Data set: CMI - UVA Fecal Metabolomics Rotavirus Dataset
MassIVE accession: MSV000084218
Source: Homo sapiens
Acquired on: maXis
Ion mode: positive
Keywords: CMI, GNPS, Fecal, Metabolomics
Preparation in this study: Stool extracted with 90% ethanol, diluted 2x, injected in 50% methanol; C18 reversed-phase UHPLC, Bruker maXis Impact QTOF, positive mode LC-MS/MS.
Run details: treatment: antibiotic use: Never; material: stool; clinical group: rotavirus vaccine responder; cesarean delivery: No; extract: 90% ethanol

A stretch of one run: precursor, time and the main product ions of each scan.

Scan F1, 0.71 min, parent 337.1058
[
97.0235 9
100.1143 9
138.0655 11
149.0756 9
158.0828 12
162.9692 8
190.9883 10
197.1051 12
228.9753 13
247.0141 10
255.0095 10
258.9754 10
281.1534 21
282.1426 8
289.0276 9
289.0947 8
311.0596 14
337.1046 100
]

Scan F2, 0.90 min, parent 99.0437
[
98.0956 12
98.9791 11
99.0447 100
]

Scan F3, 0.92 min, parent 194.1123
[
83.0448 10
84.9578 16
100.9908 8
102.9679 15
121.0634 10
127.0397 22
135.0371 9
136.0793 8
145.0506 100
146.9982 14
148.9888 12
149.0127 8
157.0225 9
157.9636 10
164.9830 27
165.0102 16
165.9780 8
183.0169 14
]

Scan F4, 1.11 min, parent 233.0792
[
84.9593 31
86.0976 10
91.8768 10
113.9627 10
116.9620 15
119.9525 10
125.9974 26
131.9740 10
135.9732 10
139.0012 14
144.9596 14
149.0117 12
162.9675 31
163.0318 14
163.9444 11
192.9974 11
208.9772 29
233.0788 100
]

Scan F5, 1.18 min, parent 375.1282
[
120.0833 7
123.0414 20
166.0884 18
167.0325 100
168.0364 11
185.0438 49
186.0469 8
197.0765 7
199.0587 29
199.0954 7
325.0082 5
332.0397 4
]

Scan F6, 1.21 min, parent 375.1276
[
83.0622 6
123.0410 37
124.0458 5
132.1013 7
136.0603 7
140.0386 5
141.0533 11
149.0631 19
166.0866 7
167.0310 100
167.0955 5
181.0885 7
185.0467 43
199.0585 17
200.0624 5
208.0414 6
243.0550 8
327.0437 8
]

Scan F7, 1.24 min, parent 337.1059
[
83.0481 12
116.9634 10
120.0801 12
131.0071 10
142.1256 11
146.0991 11
158.0968 11
160.9644 12
164.9948 10
187.1454 10
190.0529 11
191.0031 18
211.0106 11
216.9813 11
222.0434 11
234.9916 11
241.0359 17
337.1052 100
]

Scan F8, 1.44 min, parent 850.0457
[
164.9626 5
212.9144 5
227.9244 11
236.9601 7
245.9377 12
248.9140 4
307.0527 4
359.9344 4
421.9849 4
563.9721 6
675.9874 12
685.5910 4
808.0018 100
808.9952 17
810.0090 4
850.0544 9
]

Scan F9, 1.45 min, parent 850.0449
[
227.9285 4
228.9099 6
236.9641 5
243.9420 10
245.9388 11
246.9192 6
254.8415 5
299.9221 5
319.9345 5
321.9299 5
348.9708 4
359.9487 7
563.9669 5
622.0259 4
675.9876 16
807.9990 100
809.0054 7
850.0403 9
]

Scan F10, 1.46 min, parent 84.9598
[
84.0811 13
84.9587 100
85.0829 5
]

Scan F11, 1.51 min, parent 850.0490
[
164.9624 7
183.9606 5
185.9505 5
227.9290 9
228.9116 9
238.9539 5
243.9397 4
245.9276 5
246.9190 7
247.9337 11
248.9181 7
333.9817 5
675.9804 9
676.9938 4
808.0043 100
808.9962 11
850.0486 6
]

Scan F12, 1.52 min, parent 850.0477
[
165.9453 4
227.9253 8
245.9413 9
359.9497 5
675.9862 5
808.0015 100
809.0026 21
850.0551 15
]

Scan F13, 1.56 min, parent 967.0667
[
172.9862 12
250.9090 13
312.8571 11
379.0069 12
431.9491 11
461.9912 11
466.8710 11
537.7589 11
760.6463 11
773.4525 11
789.9198 15
808.9825 12
829.5297 11
872.0486 15
921.8818 19
922.0138 100
923.0206 43
924.0049 11
]

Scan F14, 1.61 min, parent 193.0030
[
84.0798 17
84.9590 31
86.0953 17
88.9505 11
100.9931 33
107.0910 11
125.0219 11
135.0466 13
146.9945 11
152.9854 11
164.9870 28
165.0119 11
165.9883 28
167.0197 11
169.0275 11
174.9910 46
183.0196 100
193.0025 72
]

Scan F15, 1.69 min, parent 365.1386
[
97.1063 14
100.9432 18
107.0926 14
132.0797 16
143.9995 14
149.0235 14
162.0841 14
168.0634 17
182.0840 14
188.0957 20
220.9660 18
245.9617 19
246.9901 16
252.9803 14
281.1541 18
310.1285 18
346.9218 16
365.1419 100
]

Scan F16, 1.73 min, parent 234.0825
[
84.9622 100
101.0698 22
116.9654 22
116.9957 28
120.0009 24
132.1058 23
134.9845 35
146.9972 41
164.9922 28
169.1349 29
174.1152 25
174.9899 24
176.9986 26
183.0176 43
193.0080 47
207.1360 26
215.1447 46
234.0838 46
]

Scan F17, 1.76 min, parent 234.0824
[
84.9611 35
100.9679 74
100.9921 42
120.9809 34
127.0389 35
128.9892 56
131.9679 38
132.0991 98
146.9959 80
163.9745 41
165.0043 100
170.9736 39
183.0231 37
186.0978 38
191.0253 38
193.0020 62
195.0278 35
234.0851 65
]

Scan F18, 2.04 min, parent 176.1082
[
84.9588 58
91.0490 12
98.9738 21
100.9920 27
105.0714 13
106.9919 11
118.0621 20
119.0759 22
121.0343 11
122.9763 13
130.9795 11
148.1139 14
149.0146 18
154.9995 11
156.9831 23
158.0992 20
158.9781 20
176.1103 100
]

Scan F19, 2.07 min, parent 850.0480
[
244.9313 4
245.9365 10
250.9103 4
299.9231 5
543.9695 6
655.9714 4
675.9813 10
677.0150 4
808.0019 100
808.9963 14
810.0001 4
850.0486 7
]

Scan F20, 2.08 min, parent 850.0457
[
182.9684 5
185.9496 5
193.9985 5
206.9685 5
208.9226 6
227.9271 12
228.9136 15
229.9239 7
244.9349 5
245.9365 9
248.9204 12
297.9298 7
319.9393 11
584.9304 5
675.9864 28
807.1303 6
808.0009 100
809.0098 23
]

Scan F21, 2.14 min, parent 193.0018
[
84.9598 25
100.9900 23
105.0243 14
107.0531 26
126.9980 15
128.9885 61
129.0672 18
136.9522 16
146.9951 77
148.9793 22
154.9537 15
164.9833 43
165.0053 46
166.9843 22
171.0237 20
174.9944 100
183.0202 28
193.0028 65
]

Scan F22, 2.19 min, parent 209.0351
[
84.9592 28
95.0483 7
97.9937 6
99.0026 7
105.0339 75
119.0020 9
120.9600 6
122.0663 10
136.9569 8
145.0165 14
145.0987 6
149.0589 100
163.0301 15
165.0099 8
181.0437 33
191.1405 7
192.9922 9
193.1065 6
]

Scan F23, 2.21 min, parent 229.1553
[
84.9608 8
92.9525 6
105.0116 5
105.0332 40
114.9744 5
115.9860 7
123.0461 4
140.0241 5
149.0603 100
150.0663 19
161.0131 11
162.9755 7
171.0119 11
171.0562 7
183.9119 5
200.9922 6
211.0627 5
229.1556 31
]

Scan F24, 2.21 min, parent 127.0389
[
80.9859 16
81.0688 23
83.0655 17
84.9595 56
85.0409 13
99.0002 6
99.0769 17
105.0368 19
108.9861 19
109.0263 27
127.0423 100
]

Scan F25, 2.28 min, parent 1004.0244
[
83.0238 11
84.0770 10
86.0989 13
195.1073 9
227.9183 9
399.4810 12
621.6230 13
648.8727 9
680.8499 9
700.6258 9
723.3932 11
843.7767 10
855.7945 11
922.0597 11
942.8845 17
943.9869 100
944.9993 30
946.0259 13
]

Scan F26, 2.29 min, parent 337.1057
[
133.0290 6
136.0759 6
143.9988 7
150.0598 12
151.0529 5
158.9951 6
166.0521 8
176.1085 6
202.0972 5
230.9658 8
233.0734 6
244.9523 6
253.0183 6
261.0384 10
262.0710 6
281.1457 14
310.0693 6
337.1092 100
]

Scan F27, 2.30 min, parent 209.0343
[
79.0534 15
84.9597 29
88.9494 11
94.0367 9
98.9538 13
105.0331 80
108.9886 9
110.9761 10
118.9418 25
129.9085 10
130.9643 9
132.1012 10
149.0610 100
151.0470 9
153.0920 22
161.9850 9
180.0032 11
181.0439 19
]

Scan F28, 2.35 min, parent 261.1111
[
85.0640 14
146.9952 16
151.0199 16
156.0989 13
175.0002 21
175.0412 13
176.9887 27
177.0081 16
182.1034 14
194.9482 16
196.0063 17
197.0109 15
197.1853 18
207.1415 17
211.0154 18
219.0980 14
242.1427 18
261.1097 100
]

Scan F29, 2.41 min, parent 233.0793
[
84.9434 7
84.9596 19
86.0953 8
102.9702 7
116.9648 8
125.9898 13
144.9576 22
160.0340 6
161.0105 8
162.9702 10
163.0301 6
164.9991 5
177.0304 5
190.9636 12
207.0403 6
208.9861 8
216.0778 6
233.0803 100
]

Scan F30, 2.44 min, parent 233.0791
[
84.9605 15
86.0975 28
87.0969 8
113.9629 8
118.0842 6
125.9884 12
130.0905 6
143.9985 9
144.9619 8
162.9719 13
164.9782 9
165.0177 6
166.9925 11
181.0403 10
182.0281 5
190.9640 16
193.0051 7
233.0797 100
]
